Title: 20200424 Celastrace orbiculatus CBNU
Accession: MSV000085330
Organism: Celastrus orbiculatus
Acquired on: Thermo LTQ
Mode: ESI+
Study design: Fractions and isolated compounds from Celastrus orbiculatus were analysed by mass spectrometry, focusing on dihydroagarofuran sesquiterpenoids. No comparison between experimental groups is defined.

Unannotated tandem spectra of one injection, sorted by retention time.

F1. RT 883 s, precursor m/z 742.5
449.3, 14% / 461.5, 5% / 639.5, 12% / 657.6, 74%
675.5, 100%

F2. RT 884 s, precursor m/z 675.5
265.2, 3% / 405.3, 4% / 449.3, 12% / 461.5, 9%
515.5, 6% / 603.7, 4% / 621.6, 11% / 639.6, 32%
657.5, 100%

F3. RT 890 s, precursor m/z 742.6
449.3, 15% / 461.5, 5% / 639.5, 11% / 657.5, 76%
675.5, 100% / 689.5, 3% / 707.5, 4%

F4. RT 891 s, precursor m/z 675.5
405.4, 6% / 449.3, 14% / 461.4, 9% / 515.5, 8%
621.6, 10% / 639.6, 30% / 657.5, 100%

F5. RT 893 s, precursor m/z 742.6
449.4, 14% / 461.4, 4% / 639.6, 13% / 657.5, 77%
675.5, 100% / 689.4, 4%

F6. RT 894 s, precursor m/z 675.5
265.2, 6% / 405.3, 5% / 449.4, 9% / 461.5, 8%
515.5, 6% / 603.6, 4% / 621.5, 10% / 639.6, 34%
657.5, 100%

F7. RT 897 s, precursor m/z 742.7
449.4, 13% / 461.5, 5% / 639.5, 9% / 657.5, 68%
675.4, 100%

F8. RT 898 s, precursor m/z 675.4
265.3, 4% / 405.3, 4% / 449.3, 12% / 461.4, 7%
515.4, 6% / 603.6, 3% / 621.5, 9% / 639.5, 26%
657.5, 100%

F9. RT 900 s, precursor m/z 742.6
449.3, 13% / 461.5, 4% / 639.5, 11% / 657.6, 73%
675.5, 100% / 707.4, 3%

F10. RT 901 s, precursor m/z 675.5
265.2, 5% / 349.3, 3% / 405.4, 4% / 449.4, 10%
461.4, 12% / 515.5, 7% / 603.6, 4% / 621.7, 9%
639.5, 33% / 657.6, 100%

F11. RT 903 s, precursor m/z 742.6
449.3, 14% / 461.5, 4% / 639.6, 11% / 657.5, 72%
675.5, 100%

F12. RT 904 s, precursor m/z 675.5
265.2, 5% / 405.4, 3% / 449.4, 13% / 461.5, 8%
515.4, 7% / 621.5, 10% / 639.6, 30% / 657.6, 100%

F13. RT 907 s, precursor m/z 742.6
449.3, 14% / 461.5, 4% / 639.5, 10% / 657.6, 67%
675.5, 100% / 689.5, 3% / 707.5, 3%

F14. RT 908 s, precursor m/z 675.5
265.3, 5% / 449.3, 12% / 461.5, 6% / 515.5, 6%
603.6, 3% / 621.5, 12% / 639.5, 31% / 657.6, 100%

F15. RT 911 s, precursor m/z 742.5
449.4, 14% / 461.5, 4% / 639.5, 10% / 657.5, 67%
675.5, 100% / 689.5, 4%

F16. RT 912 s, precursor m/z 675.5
265.2, 6% / 405.4, 4% / 449.4, 12% / 461.5, 8%
515.5, 7% / 603.6, 3% / 621.6, 13% / 639.6, 29%
657.6, 100%

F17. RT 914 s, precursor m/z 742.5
449.3, 13% / 461.5, 6% / 639.5, 14% / 657.6, 82%
675.5, 100% / 689.4, 4% / 707.4, 4%

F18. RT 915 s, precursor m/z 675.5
265.2, 5% / 405.3, 4% / 449.4, 10% / 461.4, 9%
515.4, 7% / 603.6, 3% / 621.6, 11% / 639.5, 31%
657.5, 100%

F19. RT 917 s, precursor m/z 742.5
449.4, 13% / 461.5, 5% / 639.5, 10% / 657.5, 70%
675.5, 100% / 689.4, 3%

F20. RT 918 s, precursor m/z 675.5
265.2, 4% / 405.3, 5% / 449.3, 14% / 461.4, 11%
515.4, 7% / 621.6, 12% / 639.6, 34% / 657.5, 100%

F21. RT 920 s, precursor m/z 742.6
449.3, 13% / 461.3, 4% / 639.5, 9% / 657.5, 71%
675.5, 100% / 689.4, 3%

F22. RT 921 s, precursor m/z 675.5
349.3, 3% / 405.3, 3% / 449.4, 8% / 461.3, 6%
515.4, 7% / 621.5, 12% / 639.5, 33% / 657.5, 100%

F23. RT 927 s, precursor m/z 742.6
449.3, 14% / 461.4, 5% / 639.6, 11% / 657.5, 73%
675.5, 100% / 689.5, 3%

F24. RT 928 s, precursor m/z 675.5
265.2, 6% / 349.3, 3% / 405.4, 5% / 449.4, 14%
461.4, 9% / 515.5, 9% / 603.6, 5% / 621.6, 12%
639.6, 29% / 657.6, 100%

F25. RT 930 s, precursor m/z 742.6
449.4, 13% / 461.4, 5% / 639.5, 11% / 657.5, 71%
675.6, 100% / 689.6, 3%

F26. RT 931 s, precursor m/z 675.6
265.2, 4% / 405.4, 5% / 449.4, 13% / 461.5, 5%
515.5, 7% / 603.6, 4% / 621.6, 12% / 639.6, 33%
657.6, 100%

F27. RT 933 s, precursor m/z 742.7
449.4, 14% / 461.3, 5% / 639.5, 12% / 657.5, 73%
675.5, 100% / 689.4, 4% / 707.5, 3%

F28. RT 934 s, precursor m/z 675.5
265.3, 6% / 405.4, 4% / 431.4, 4% / 449.4, 9%
461.3, 8% / 487.4, 3% / 515.4, 5% / 621.6, 12%
639.6, 32% / 657.5, 100%

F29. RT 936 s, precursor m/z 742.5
407.4, 3% / 449.4, 12% / 461.5, 4% / 639.5, 10%
657.5, 71% / 675.5, 100% / 689.5, 3%

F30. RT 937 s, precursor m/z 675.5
265.1, 5% / 405.2, 4% / 449.3, 13% / 461.4, 10%
515.4, 9% / 621.6, 14% / 639.6, 31% / 657.6, 100%
